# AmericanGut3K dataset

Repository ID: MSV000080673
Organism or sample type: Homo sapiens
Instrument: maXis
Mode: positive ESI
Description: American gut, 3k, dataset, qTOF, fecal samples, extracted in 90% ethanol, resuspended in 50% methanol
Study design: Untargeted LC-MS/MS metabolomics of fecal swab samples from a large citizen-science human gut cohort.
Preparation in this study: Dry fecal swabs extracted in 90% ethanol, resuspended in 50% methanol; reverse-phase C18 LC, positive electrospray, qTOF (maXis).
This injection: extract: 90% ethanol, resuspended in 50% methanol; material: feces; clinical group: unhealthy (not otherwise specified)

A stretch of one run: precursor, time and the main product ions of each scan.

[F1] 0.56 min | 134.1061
134.106	8
132.101	4
88.101	3
87.099	100
86.096	34

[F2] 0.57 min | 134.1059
134.106	7
132.101	2
88.101	4
87.098	100
86.096	33

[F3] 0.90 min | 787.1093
624.030	3
623.032	16
622.030	100
558.020	3
541.012	1
540.007	10
532.187	1
477.983	2
475.997	3
457.992	2
455.982	2
415.941	1
413.974	1
394.979	1
393.969	4
356.803	2
333.952	1
309.945	1
296.226	1
287.945	3
274.930	2
265.946	2
247.934	2
246.919	2
245.935	2
190.971	1
168.001	2
166.086	2

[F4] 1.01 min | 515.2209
503.745	6
468.760	5
463.111	5
387.122	6
385.178	5
378.945	5
370.118	11
369.111	75
369.062	5
368.979	6
346.045	9
305.981	8
241.046	6
236.022	6
223.043	11
222.043	27
213.080	6
205.033	7
204.033	7
196.063	5
188.065	6
186.012	7
176.036	5
167.067	5
166.085	100
121.088	11
120.080	65

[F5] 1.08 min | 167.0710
149.059	3
131.048	3
121.083	12
120.080	100
107.048	1
103.053	3

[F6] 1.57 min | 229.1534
229.150	100
204.966	10
203.211	7
202.896	12
187.964	10
183.147	7
178.053	11
170.042	8
163.940	8
145.925	8
128.949	16
117.071	7
114.970	10
105.936	8
84.079	7

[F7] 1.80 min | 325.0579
325.053	15
315.007	5
310.122	8
308.047	4
307.042	13
292.119	5
283.041	17
281.041	5
279.042	11
277.227	4
276.105	4
259.115	4
239.025	4
237.034	10
193.990	4
174.994	5
164.033	22
163.021	7
162.020	100
153.997	6
146.007	5
127.038	4
122.025	7
120.995	7
116.017	6
101.122	5
84.043	4
76.015	4

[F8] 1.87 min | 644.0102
644.013	100
642.119	6
641.004	7
626.009	5
608.322	5
554.880	5
553.607	6
549.180	5
519.185	9
491.055	6
434.975	5
421.308	7
359.085	5
167.992	7

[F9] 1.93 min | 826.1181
644.734	2
623.034	22
622.961	3
622.030	100
621.922	3
541.010	2
540.007	6
511.866	2
507.619	2
507.511	2
478.512	2
475.993	3
469.149	3
454.490	2
393.969	3
333.954	3
329.947	2
271.933	3
269.937	2
243.936	2
206.095	4
205.096	24
193.985	2
188.070	22
182.969	2
159.082	2
146.060	3
132.082	2

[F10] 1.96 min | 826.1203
624.027	2
623.033	12
622.877	1
622.029	100
558.021	4
557.951	1
541.013	1
540.008	7
477.987	3
476.272	1
475.997	1
456.117	1
393.964	2
351.966	1
310.022	1
290.926	1
245.937	2
227.080	1
206.098	4
205.096	40
190.073	2
189.075	4
188.068	25
187.958	1
167.938	1
159.083	1
146.060	4
144.080	1

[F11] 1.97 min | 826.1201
623.034	16
622.029	100
621.925	2
602.012	1
558.018	2
541.010	1
540.006	5
477.984	3
475.993	3
455.989	4
415.967	1
413.969	2
393.970	2
291.932	1
274.934	1
245.937	2
229.920	2
226.911	1
206.101	5
205.096	27
189.077	3
188.070	29
187.994	1
146.059	2
144.079	2
118.063	2

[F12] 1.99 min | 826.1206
624.035	2
623.033	11
622.030	100
621.702	1
558.015	2
541.007	1
540.004	7
477.990	4
475.989	3
455.972	1
413.970	1
393.975	2
373.959	1
353.954	1
331.953	1
311.942	2
290.930	2
287.946	2
269.937	1
229.919	1
206.100	3
205.096	22
189.072	1
188.069	15
147.063	1
146.059	5
144.078	1
118.062	2

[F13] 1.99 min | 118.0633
118.064	100
115.053	3
92.060	5
91.054	5
90.947	4
90.043	4

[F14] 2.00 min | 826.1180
624.027	2
623.032	13
622.979	1
622.029	100
558.024	2
540.005	4
477.987	1
455.984	1
413.970	1
393.971	3
351.959	2
331.953	3
206.098	4
205.096	26
189.075	3
188.070	23
146.059	4

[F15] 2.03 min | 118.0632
118.063	100
116.054	1
95.005	2
91.052	3

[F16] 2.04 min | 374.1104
374.109	7
356.100	11
349.071	4
345.349	4
335.171	4
330.205	6
326.935	5
314.217	4
270.070	14
266.038	4
256.056	5
255.053	100
253.079	6
244.085	8
227.017	5
217.083	4
209.042	7
201.037	5
196.059	14
188.017	7
183.027	4
159.020	3
146.051	5
128.027	4
126.013	4
122.030	4
121.024	12
116.070	4

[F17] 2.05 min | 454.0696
452.052	3
432.130	2
410.045	3
409.012	3
376.110	4
375.112	11
374.115	34
357.092	4
356.100	13
331.040	3
302.017	2
300.107	3
271.063	2
270.071	4
257.056	5
256.057	25
255.053	100
211.081	5
211.060	3
188.072	3
184.015	6
175.991	2
166.038	5
156.136	3
132.081	4
126.011	4
120.081	2
116.074	2

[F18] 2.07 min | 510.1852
510.191	82
477.695	6
449.185	4
432.151	5
431.134	9
413.125	5
393.993	5
389.068	5
384.961	5
353.020	6
335.157	32
334.156	100
314.074	5
313.137	5
313.072	8
313.041	5
312.073	11
301.124	5
277.097	7
272.090	4
267.999	7
263.084	5
237.070	5
227.069	5
195.024	4
158.116	7
126.012	4
80.947	4

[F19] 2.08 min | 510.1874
510.186	67
432.137	7
431.135	6
393.440	4
372.047	4
335.161	22
334.156	100
333.670	6
331.701	4
330.136	4
315.159	6
314.140	8
312.073	14
310.180	4
286.110	4
285.105	5
277.098	10
272.103	4
265.264	5
250.067	4
249.059	5
238.979	4
235.046	8
221.036	4
179.058	5
175.193	7
133.085	4
120.078	4

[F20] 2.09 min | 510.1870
510.188	91
476.973	4
461.518	5
444.495	4
431.127	5
401.692	4
355.118	4
354.960	4
352.065	4
335.154	21
334.156	100
323.058	5
322.163	5
318.947	5
314.146	14
312.073	13
277.098	22
275.100	4
271.094	4
267.025	5
262.004	5
259.080	4
211.048	5
203.921	4
203.168	4
180.946	4
126.010	3
107.132	6

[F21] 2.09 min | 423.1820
423.184	100
389.837	5
389.015	4
383.013	4
374.857	4
360.864	5
353.438	4
341.067	3
330.009	4
312.804	3
309.093	5
267.987	5
261.127	15
258.873	4
240.182	3
239.991	3
234.957	3
215.137	3
173.075	3
156.123	3
150.995	5
141.066	4
132.081	4

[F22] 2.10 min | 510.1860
510.185	71
486.011	4
464.168	4
439.497	4
431.141	7
429.027	4
414.031	4
384.785	3
378.047	4
335.157	18
334.155	100
334.097	4
314.150	7
313.092	4
312.072	5
305.265	3
284.136	5
277.169	5
277.100	11
249.726	5
247.049	3
238.070	4
229.113	4
229.048	3
225.018	4
206.054	3
205.106	5
140.072	5

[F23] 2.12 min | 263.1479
261.138	58
256.877	7
246.094	10
245.117	72
244.121	21
243.987	14
235.070	12
229.838	7
219.053	9
216.941	8
216.149	14
213.021	9
201.072	7
199.113	36
197.011	7
182.083	10
161.131	13
153.114	9
143.045	14
142.049	19
133.103	46
132.099	66
130.047	37
103.056	11
102.052	12
87.100	11
86.097	100
84.043	53

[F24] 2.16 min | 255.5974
251.087	1
249.064	3
247.090	2
240.151	7
239.147	100
235.063	4
221.135	2
221.037	2
209.034	2
195.121	7
192.045	1
181.045	1
178.116	1
177.108	6
168.084	9
167.094	1
166.030	1
159.029	3
151.097	3
139.051	1
134.083	2
133.085	20
131.031	3
113.022	4
103.036	1
89.059	22
85.028	4

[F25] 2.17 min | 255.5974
249.068	1
240.152	4
239.148	100
239.094	1
177.112	4
159.028	1
151.097	5
134.085	1
133.084	17
113.024	4
103.040	2
89.058	21
85.027	1

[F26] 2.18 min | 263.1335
263.136	32
261.129	100
259.884	2
245.088	2
239.146	3
238.969	1
203.930	2
175.050	2
170.067	2
165.909	1
159.089	4
158.110	2
158.022	2
152.104	1
148.946	2
134.106	2
116.867	2
87.096	3
84.044	2

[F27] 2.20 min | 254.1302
239.147	100
239.107	3
235.114	6
222.053	4
208.093	3
207.124	21
201.159	3
195.120	4
184.079	4
177.112	7
175.097	2
166.085	6
163.093	3
158.926	3
153.125	2
151.145	2
151.093	2
133.086	39
133.063	2
131.076	4
131.029	2
121.082	5
120.076	4
115.040	3
104.042	3
103.039	12
89.059	22
87.045	4

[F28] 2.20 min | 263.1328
263.135	93
261.129	100
246.096	5
238.930	3
228.897	8
196.852	9
177.982	4
167.028	8
133.103	4
132.096	5
130.056	7
98.058	6

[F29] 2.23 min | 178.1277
148.076	54
146.014	97
132.008	95
131.952	95
128.949	57
119.047	100
115.075	51
91.056	100

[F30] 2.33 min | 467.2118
467.213	100
465.138	9
451.108	2
449.089	2
447.474	3
435.134	2
431.697	3
424.496	2
421.906	3
395.886	2
362.070	3
343.077	3
341.917	3
314.114	2
307.157	3
306.153	3
305.700	2
305.155	14
299.116	4
297.131	2
296.145	2
290.950	4
256.830	3
223.996	3
211.010	3
210.768	2
199.072	2
146.065	3

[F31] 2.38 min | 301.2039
285.179	2
284.177	12
283.174	100
265.166	1
239.148	3
221.135	1
195.121	4
178.115	1
177.110	13
133.085	24
90.062	2
89.059	34

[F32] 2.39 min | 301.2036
285.180	4
284.178	13
283.174	100
239.148	2
221.139	3
195.122	3
177.111	12
134.088	3
133.085	30
89.059	33

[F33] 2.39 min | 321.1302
321.134	16
319.135	100
262.137	1
261.129	6

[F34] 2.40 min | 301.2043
285.178	3
284.177	10
283.174	100
239.148	2
221.136	2
195.125	3
178.114	2
177.111	12
151.097	1
134.088	2
133.085	23
90.061	2
89.058	29

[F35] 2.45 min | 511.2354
511.235	100
509.153	6
508.131	2
501.031	2
496.134	3
493.429	2
475.962	2
461.745	4
448.061	4
429.085	3
383.055	3
350.185	4
349.181	14
336.175	2
334.152	3
332.221	3
331.120	3
323.140	2
313.086	2
302.991	2
297.113	3
282.990	4
277.085	3
274.124	2
262.950	2
171.087	3
133.085	2
117.998	3

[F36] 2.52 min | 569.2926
569.289	73
567.204	15
552.280	8
551.287	43
534.272	27
533.274	29
529.101	8
509.546	10
407.238	8
389.225	7
371.216	24
335.196	9
327.129	7
325.219	7
324.202	13
323.196	100
277.196	8
265.158	7
246.192	10
245.180	25
230.136	20
225.116	7
211.112	7
210.109	13
196.129	20
194.124	11
165.112	11
164.113	8

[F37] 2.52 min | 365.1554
365.154	100
363.157	32
354.975	4
354.131	4
341.005	4
328.159	5
319.079	7
306.872	4
303.163	5
300.109	4
287.153	4
281.084	4
269.113	4
268.092	4
262.105	4
239.001	5
221.067	3
209.135	4
201.122	6
192.143	4
189.044	6
180.076	5
155.997	4
146.084	4
145.020	3
129.099	5
127.030	5
123.082	5

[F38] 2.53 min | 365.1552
365.156	100
363.300	1
363.161	40
356.104	1
323.132	1
319.150	1
319.127	1
316.903	1
313.096	2
305.161	4
291.074	2
289.857	2
233.050	1
224.923	1
220.069	1
209.014	1
204.081	1
199.169	1
192.062	1
188.069	1
179.066	1
174.068	1
173.108	1
166.102	1
146.062	1
130.062	1
110.069	1
84.081	1

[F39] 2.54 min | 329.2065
329.208	3
327.201	85
284.175	3
283.172	9
265.162	3
239.149	7
221.137	8
195.121	2
178.114	4
177.111	39
135.095	2
134.089	11
133.085	90
131.071	1
107.072	1
90.063	3
89.059	100
87.042	3

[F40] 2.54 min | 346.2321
344.228	6
329.204	4
328.204	28
327.200	100
309.188	1
283.174	4
239.148	5
221.135	5
183.077	3
178.114	3
177.111	21
134.088	7
133.085	49
90.062	4
89.059	48
87.042	1

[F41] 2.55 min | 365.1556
365.156	32
363.162	100
305.158	10

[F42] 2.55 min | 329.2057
329.203	5
327.201	96
327.147	1
309.191	2
284.177	2
283.173	7
240.154	1
239.148	8
222.138	2
221.137	7
195.118	4
178.114	4
177.110	41
175.092	1
151.093	4
135.089	2
134.089	10
133.085	100
131.068	1
107.068	3
90.061	3
89.059	93
87.043	3

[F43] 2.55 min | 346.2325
344.226	5
329.208	5
328.204	27
327.200	100
283.173	3
239.148	3
221.138	5
183.075	1
178.117	4
177.111	16
134.088	3
133.085	36
131.068	1
90.062	3
89.059	41
87.044	2

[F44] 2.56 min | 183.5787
181.039	11
164.026	6
163.027	13
162.063	10
161.968	6
161.064	100
159.967	10
148.053	5
146.018	4
145.014	4
142.961	5
140.044	7
139.050	36
138.045	7
126.045	16
124.992	4
114.968	4
113.035	15
100.991	8
98.972	5

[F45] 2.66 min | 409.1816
409.183	100
407.185	21
373.981	2
370.292	1
357.357	2
357.227	3
329.249	2
323.203	1
309.969	2
295.056	1
288.015	1
282.070	1
279.056	1
277.091	1
274.324	1
274.075	1
251.080	1
243.944	1
240.982	1
239.151	1
233.056	1
213.071	2
207.053	3
205.093	1
199.010	1
148.062	1
132.101	1
131.017	1

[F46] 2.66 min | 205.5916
190.093	5
189.040	25
188.074	6
184.077	13
183.077	83
181.970	8
174.074	9
163.027	25
162.063	6
161.064	100
160.054	5
157.018	4
154.960	10
145.018	17
143.009	5
139.053	6
137.010	4
126.029	8
120.044	8
119.000	4
117.044	6
112.990	4
91.022	6
89.061	6
79.925	9

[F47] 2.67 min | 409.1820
409.184	29
407.189	100
350.183	2
349.183	12

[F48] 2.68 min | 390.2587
388.253	17
374.236	1
373.230	4
372.230	22
371.227	100
327.200	3
309.191	1
283.175	3
265.162	2
239.150	2
222.141	1
221.137	5
205.090	2
178.114	2
177.111	19
134.089	2
133.085	43
131.068	1
90.062	2
89.059	36

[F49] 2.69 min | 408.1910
408.191	100
350.183	8
349.181	49

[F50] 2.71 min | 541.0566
539.275	2
459.278	2
363.164	1
318.159	2
273.025	7
272.033	13
271.031	100
228.072	1
158.011	2
157.011	4
156.010	38
116.026	1
108.042	2
92.050	4

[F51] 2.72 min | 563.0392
561.237	2
560.331	2
502.013	1
482.252	2
481.265	3
480.450	2
457.993	1
363.018	3
334.984	2
326.981	2
313.010	2
311.024	5
310.988	1
308.979	2
308.203	2
295.010	13
294.014	16
293.076	1
293.014	100
277.160	1
272.035	1
271.030	7
252.276	1
217.102	2
156.010	6
120.083	1
114.064	1
113.060	1
